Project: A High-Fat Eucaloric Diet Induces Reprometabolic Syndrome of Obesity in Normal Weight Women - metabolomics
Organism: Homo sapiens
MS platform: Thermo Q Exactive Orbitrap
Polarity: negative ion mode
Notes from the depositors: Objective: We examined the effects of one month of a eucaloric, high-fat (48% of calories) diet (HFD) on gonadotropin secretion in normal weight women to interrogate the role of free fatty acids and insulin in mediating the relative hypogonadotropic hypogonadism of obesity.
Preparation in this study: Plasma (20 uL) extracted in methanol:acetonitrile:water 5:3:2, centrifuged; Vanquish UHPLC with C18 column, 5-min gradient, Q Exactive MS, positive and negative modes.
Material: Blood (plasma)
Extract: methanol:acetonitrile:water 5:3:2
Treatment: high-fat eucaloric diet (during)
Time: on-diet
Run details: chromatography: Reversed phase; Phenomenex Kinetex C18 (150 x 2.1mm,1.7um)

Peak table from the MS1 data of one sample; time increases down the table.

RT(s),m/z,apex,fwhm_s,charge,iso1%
43,77.968,1.6e4,42,-,-
43,108.995,3.6e5,5,-,-
43,176.043,1.1e5,10,-,-
43,160.935,8.7e4,5,-,-
43,403.926,7.3e4,7,-,-
43,164.895,6.8e4,55,-,-
43,197.054,6.3e4,7,-,-
43,212.020,4.8e4,6,-,-
43,186.973,4.8e4,6,-,-
43,160.061,4.5e4,10,-,-
43,325.982,4.2e4,4,-,-
43,198.954,3.4e4,5,-,-
43,383.988,2.8e4,6,-,-
43,155.058,2.7e4,6,-,-
43,173.998,2.6e4,5,-,-
43,135.055,2.6e4,6,-,-
43,369.983,2.6e4,9,-,-
43,133.040,2.4e4,6,-,-
43,127.075,2.2e4,7,-,-
43,255.233,2.1e4,6,-,-
43,252.039,2.1e4,6,-,-
43,236.992,2.0e4,10,-,-
43,401.954,1.9e4,6,-,-
43,144.974,1.9e4,7,-,-
43,174.076,1.9e4,7,-,-
43,156.924,1.5e4,4,-,-
43,316.890,2.3e4,7,-,-
43,403.960,2.2e4,7,-,-
43,115.002,2.0e4,7,-,-
44,110.071,1.6e4,7,-,-
44,127.977,1.5e4,31,-,-
44,148.988,5.9e4,5,-,-
44,115.006,2.6e4,32,-,-
44,222.976,2.2e4,25,-,-
44,152.970,1.6e4,11,-,-
44,213.879,1.5e4,4,-,-
44,96.044,1.5e4,4,-,-
45,116.923,3.6e4,6,-,-
45,187.010,2.8e4,5,-,-
45,109.994,2.4e4,4,-,-
45,214.939,1.9e4,29,-,-
45,443.920,1.7e4,11,-,-
45,117.003,1.6e4,10,-,-
45,196.902,3.9e4,40,-,-
46,195.905,1.8e5,29,1,7
46,116.961,1.9e4,7,-,-
46,132.922,2.2e5,23,-,-
46,94.983,2.2e4,4,-,-
46,168.910,2.1e4,11,-,-
47,192.911,6.3e4,25,-,-
47,210.900,1.8e4,9,-,-
47,80.000,1.5e4,5,-,-
47,200.858,2.6e4,15,-,-
48,116.923,4.2e4,5,-,-
48,218.997,3.8e4,6,-,-
48,461.965,1.9e4,24,-,-
49,212.090,2.3e4,5,-,-
49,170.079,2.5e4,6,-,-
50,100.998,1.7e5,6,-,-
50,116.925,1.7e5,2,-,-
50,217.854,5.7e4,29,-,-
50,130.956,4.8e4,24,-,-
50,226.075,4.3e4,7,-,-
50,198.074,4.0e4,7,-,-
50,116.920,2.2e4,26,-,-
50,230.916,1.9e4,26,-,-
50,135.894,2.3e5,28,1,6
50,174.946,1.3e5,27,-,-
50,168.077,6.9e4,15,-,-
50,116.923,5.4e4,6,-,-
50,92.973,2.1e4,31,-,-
50,132.953,2.0e4,16,-,-
51,138.889,2.3e4,19,-,-
51,144.922,3.9e4,39,-,-
51,84.021,2.3e4,48,-,-
51,96.055,2.2e4,34,-,-
51,130.092,2.1e4,6,-,-
51,115.002,2.1e4,16,-,-
51,174.933,2.0e4,25,-,-
51,83.026,1.7e4,3,-,-
52,132.899,1.0e5,27,-,-
52,196.885,3.2e4,36,-,-
52,133.922,2.9e4,19,-,-
52,67.029,1.9e4,57,-,-
52,295.831,2.6e4,18,-,-
55,212.002,2.5e5,8,1,8
55,174.886,3.8e4,28,-,-
55,94.976,2.6e4,8,-,-
55,236.870,2.0e4,42,-,-
56,118.926,2.6e5,23,-,-
56,294.831,9.2e4,18,-,-
56,214.859,2.2e4,19,-,-
56,208.961,1.5e4,30,-,-
56,216.853,2.2e5,25,-,-
56,158.938,8.1e4,38,-,-
56,174.055,6.0e4,6,-,-
56,242.873,2.3e4,44,-,-
56,154.935,2.3e4,31,-,-
56,130.065,2.2e4,5,-,-
57,240.871,5.1e4,45,-,-
57,157.005,2.2e4,48,-,-
58,97.003,4.5e4,43,-,-
58,94.003,2.9e4,32,-,-
58,159.040,2.5e4,44,-,-
59,139.014,2.6e4,36,-,-
59,202.051,2.0e4,6,-,-
59,153.018,5.3e4,6,-,-
60,100.998,1.6e5,6,-,-
60,90.008,2.9e4,9,-,-
60,112.003,4.4e4,37,-,-
60,126.018,4.2e4,39,-,-
60,99.990,3.3e4,9,-,-
60,80.000,1.8e4,21,-,-
61,114.933,4.5e5,45,-,-
61,203.001,5.1e4,6,-,-
61,238.870,3.8e4,45,-,-
61,271.941,2.3e4,40,-,-
61,180.041,2.1e4,35,-,-
61,168.989,1.6e4,4,-,-
62,76.969,2.5e5,45,-,-
62,95.979,2.1e5,45,-,-
62,93.008,6.5e4,41,-,-
62,127.014,5.2e4,41,-,-
62,156.040,2.9e4,40,-,-
62,121.051,2.4e4,39,-,-
62,106.040,4.4e5,32,1,7
62,156.000,8.5e4,47,-,-
62,115.014,6.3e4,39,-,-
62,165.041,4.6e4,12,-,-
62,168.041,3.3e4,38,-,-
62,116.024,3.3e4,38,-,-
62,107.035,2.9e4,38,-,-
62,122.974,2.7e4,44,-,-
62,133.051,2.5e4,28,-,-
62,99.027,2.4e4,45,-,-
62,81.044,2.4e4,24,-,-
62,80.024,2.2e4,45,-,-
62,197.903,2.1e4,39,-,-
62,131.035,1.9e4,9,-,-
62,136.014,1.8e4,37,-,-
62,161.011,1.8e4,26,-,-
62,94.040,1.6e4,37,-,-
63,236.971,2.4e4,45,-,-
63,160.938,2.0e4,37,-,-
63,155.946,2.7e4,37,-,-
63,154.025,2.0e4,40,-,-
63,194.057,2.0e4,25,-,-
64,167.057,1.7e4,16,-,-
64,207.942,1.6e4,27,-,-
64,234.872,3.7e4,45,-,-
64,177.967,2.5e4,41,-,-
64,176.949,1.5e4,24,-,-
66,118.926,2.3e5,2,-,-
66,146.035,2.7e4,46,-,-
66,221.958,2.7e4,43,-,-
66,167.046,1.9e4,39,-,-
66,157.051,1.8e4,24,-,-
66,177.077,1.8e4,15,-,-
66,121.003,1.6e4,36,-,-
66,141.985,3.7e4,37,-,-
66,232.059,2.9e4,13,-,-
66,109.003,2.8e4,39,-,-
66,113.071,2.6e4,18,-,-
66,160.051,2.0e4,27,-,-
66,189.078,1.7e4,15,-,-
68,124.014,3.9e4,39,-,-
70,310.903,2.6e4,35,-,-
70,147.044,2.4e4,12,-,-
70,110.974,1.9e4,32,-,-
70,257.925,3.9e4,38,-,-
70,234.920,2.9e4,31,-,-
70,94.976,2.9e4,12,-,-
70,204.063,2.5e4,11,-,-
70,112.014,2.4e4,46,-,-
70,239.871,2.4e4,42,-,-
70,122.024,2.4e4,51,-,-
70,260.060,2.3e4,14,-,-
70,131.035,2.2e4,4,-,-
70,214.072,1.8e4,14,-,-
70,123.030,1.8e4,36,-,-
70,186.998,1.7e4,16,-,-
71,220.960,3.6e4,36,-,-
71,345.002,2.2e4,16,-,-
71,205.073,1.5e4,27,-,-
72,163.952,1.5e4,36,-,-
74,107.049,4.5e4,15,-,-
74,188.006,2.0e4,15,-,-
74,275.881,1.7e4,29,-,-
75,85.003,3.5e5,46,-,-
75,96.976,1.4e5,39,-,-
75,90.018,7.7e4,39,-,-
75,96.983,3.4e4,44,-,-
75,237.007,2.8e4,12,-,-
75,142.025,2.5e4,47,-,-
75,130.013,2.3e4,38,-,-
75,156.943,2.2e4,28,-,-
75,79.956,2.1e4,16,-,-
75,292.892,1.7e4,30,-,-
75,162.030,1.6e4,36,-,-
75,172.965,1.5e4,11,-,-
76,149.060,4.4e4,10,-,-
76,66.008,2.7e4,50,-,-
76,142.982,2.6e4,13,-,-
76,93.027,1.8e4,38,-,-
77,116.923,5.3e4,11,-,-
78,100.003,1.0e5,38,-,-
78,156.998,5.3e4,49,-,-
78,118.013,2.3e4,41,-,-
78,136.936,1.5e4,36,-,-
80,211.919,1.6e4,33,-,-
80,154.946,2.3e5,40,-,-
80,173.957,2.0e5,40,1,16
80,174.954,1.5e5,40,-,-
80,232.979,8.3e4,40,-,-
80,235.974,4.7e4,42,-,-
80,243.909,3.6e4,34,-,-
80,237.871,3.6e4,42,-,-
80,112.998,2.9e4,49,-,-
80,169.908,2.7e4,31,-,-
80,161.913,2.3e4,11,-,-
80,171.040,1.9e4,40,-,-
80,83.026,1.8e4,3,-,-
80,208.934,1.8e4,40,-,-
80,144.040,1.7e4,28,-,-
80,274.883,1.6e4,36,-,-
80,157.025,1.6e4,38,-,-
81,106.013,2.2e4,38,-,-
82,131.035,1.6e4,5,-,-
83,116.923,5.2e4,6,-,-
83,273.883,1.6e4,14,-,-
83,272.884,7.1e4,26,-,-
83,219.077,1.9e4,9,-,-
83,195.939,1.7e4,12,-,-
84,256.846,3.2e4,13,-,-
84,118.941,2.9e4,44,-,-
84,136.969,1.7e4,12,-,-
84,234.898,1.6e4,8,-,-
84,194.939,1.5e5,13,-,-
84,156.920,1.1e5,12,-,-
84,254.961,7.9e4,6,-,-
84,178.962,5.3e4,12,-,-
84,254.907,2.8e4,9,-,-
84,300.912,2.5e4,6,-,-
84,94.982,2.1e4,2,-,-
84,314.928,1.7e4,9,-,-
84,196.868,1.6e4,2,-,-
84,200.910,1.5e4,14,-,-
85,162.959,2.7e5,3,-,-
85,156.954,1.9e5,3,-,-
85,100.984,1.6e5,5,-,-
85,188.939,1.2e5,3,-,-
85,240.945,1.2e5,5,-,-
85,178.902,9.4e4,3,-,-
85,198.965,8.3e4,4,-,-
85,138.909,8.1e4,13,-,-
85,152.938,6.8e4,43,-,-
85,200.944,6.7e4,3,-,-
85,122.966,5.4e4,3,-,-
85,180.925,5.2e4,3,-,-
85,166.957,4.6e4,3,-,-
85,182.988,4.1e4,4,-,-
85,270.943,3.9e4,3,-,-
85,174.920,3.2e4,3,-,-
85,234.932,3.1e4,3,-,-
85,220.913,2.8e4,4,-,-
85,118.950,2.2e4,3,-,-
85,164.956,2.0e4,4,-,-
85,246.898,2.0e4,2,-,-
85,157.920,1.7e4,3,-,-
85,322.895,1.6e4,2,-,-
85,76.957,1.5e4,5,-,-
85,184.949,2.6e5,3,-,-
85,228.932,1.4e5,3,-,-
85,204.970,9.6e4,3,-,-
85,150.961,6.5e4,3,-,-
85,163.967,4.8e4,5,-,-
85,144.974,4.8e4,3,-,-
85,294.904,4.7e4,2,-,-
85,222.927,4.7e4,3,-,-
85,262.928,4.4e4,3,-,-
85,244.875,3.7e4,3,-,-
85,224.942,2.9e4,3,-,-
85,268.925,2.8e4,2,-,-
85,164.977,2.7e4,4,-,-
85,334.897,2.6e4,2,-,-
85,272.922,2.4e4,2,-,-
85,276.943,2.2e4,3,-,-
85,177.982,2.1e4,5,-,-
85,310.936,1.9e4,2,-,-
85,124.982,1.6e4,2,-,-
85,230.947,2.1e4,2,-,-
85,206.949,1.6e4,3,-,-
85,290.915,1.5e4,2,-,-
86,190.954,3.5e5,3,-,-
86,256.927,1.0e5,3,-,-
86,168.972,4.9e4,4,-,-
86,296.920,4.8e4,3,-,-
86,115.001,1.5e4,6,-,-
86,152.977,4.5e5,4,-,-
86,286.938,3.7e5,3,1,7
86,232.965,3.0e5,4,1,4
86,258.943,2.7e5,2,-,-
86,220.965,2.7e5,3,-,-
86,300.953,2.5e5,4,-,-
86,288.953,2.5e5,3,-,-
86,354.925,2.4e5,3,-,-
86,326.930,1.9e5,2,-,-
86,128.979,1.1e5,4,-,-
86,230.955,1.1e5,3,-,-
86,102.955,1.1e5,4,-,-
86,394.918,1.1e5,2,-,-
86,244.971,1.1e5,4,-,-
86,324.915,1.1e5,3,-,-
86,232.925,9.2e4,35,-,-
86,206.898,9.0e4,4,-,-
86,272.959,8.0e4,4,-,-
86,392.902,6.5e4,2,-,-
86,274.886,5.2e4,2,-,-
86,208.921,4.6e4,3,-,-
86,252.938,4.5e4,3,-,-
86,104.952,4.2e4,3,-,-
86,460.890,4.2e4,2,-,-
86,164.964,4.0e4,5,-,-
86,330.915,3.7e4,3,-,-
86,406.918,3.3e4,2,-,-
86,338.930,3.2e4,2,-,-
86,398.903,2.9e4,3,-,-
86,266.953,2.9e4,4,-,-
86,308.933,2.7e4,3,-,-
86,342.873,2.5e4,2,-,-
86,276.909,2.5e4,2,-,-
86,364.907,2.5e4,2,-,-
86,322.949,2.4e4,3,-,-
86,466.890,2.2e4,2,-,-
86,246.890,2.1e4,3,-,-
86,298.943,2.1e4,3,-,-
86,344.931,2.1e4,3,-,-
86,412.918,2.0e4,3,-,-
86,334.941,1.9e4,2,-,-
86,140.979,1.8e4,6,-,-
86,320.925,1.5e4,2,-,-
87,368.941,1.9e5,4,-,-
87,422.913,1.0e5,3,-,-
87,340.946,9.5e4,3,-,-
87,356.941,9.5e4,3,-,-
87,218.963,9.0e4,4,-,-
87,184.915,7.0e4,5,-,-
87,408.933,5.8e4,3,-,-
87,462.906,5.2e4,2,-,-
87,384.936,3.7e4,3,-,-
87,424.929,2.9e4,3,-,-
87,129.975,2.6e4,4,-,-
87,528.877,2.5e4,2,-,-
87,178.980,1.5e4,5,-,-
87,302.969,2.5e5,4,-,-
87,438.944,4.3e4,3,-,-
87,474.905,2.4e4,2,-,-
87,452.923,2.1e4,2,-,-
87,542.892,1.8e4,2,-,-
88,234.981,2.3e5,5,-,-
88,316.948,1.2e5,4,-,-
88,384.972,1.2e5,4,-,-
88,314.969,1.2e5,4,-,-
88,370.956,1.2e5,4,-,-
88,436.928,1.1e5,3,-,-
88,504.916,8.2e4,3,-,-
88,258.987,6.3e4,6,-,-
88,452.960,5.7e4,3,-,-
88,476.921,5.3e4,3,-,-
88,490.900,4.7e4,3,-,-
88,229.019,4.3e4,2,-,-
88,326.975,3.9e4,9,-,-
88,544.908,3.8e4,2,-,-
88,354.962,3.5e4,3,-,-
88,490.936,3.2e4,3,-,-
88,530.893,2.9e4,3,-,-
88,558.888,2.8e4,3,-,-
88,612.896,2.4e4,2,-,-
88,596.865,2.2e4,2,-,-
88,610.880,2.1e4,2,-,-
88,534.926,2.0e4,3,-,-
88,598.881,2.0e4,2,-,-
88,624.896,1.9e4,3,-,-
88,348.957,1.5e4,2,-,-
88,382.957,1.6e5,5,-,-
88,450.944,1.1e5,4,-,-
88,398.951,9.1e4,5,-,-
88,141.010,7.2e4,3,-,-
88,171.002,4.2e4,9,-,-
88,572.903,4.0e4,3,-,-
88,654.907,3.8e4,3,-,-
88,158.990,3.2e4,4,-,-
88,312.959,2.9e4,5,-,-
88,422.949,2.8e4,4,-,-
88,504.952,2.4e4,4,-,-
88,356.889,1.7e4,3,-,-
88,280.969,1.5e4,2,-,-
88,316.985,2.8e5,5,1,7
88,518.931,8.9e4,4,-,-
88,586.919,5.1e4,3,-,-
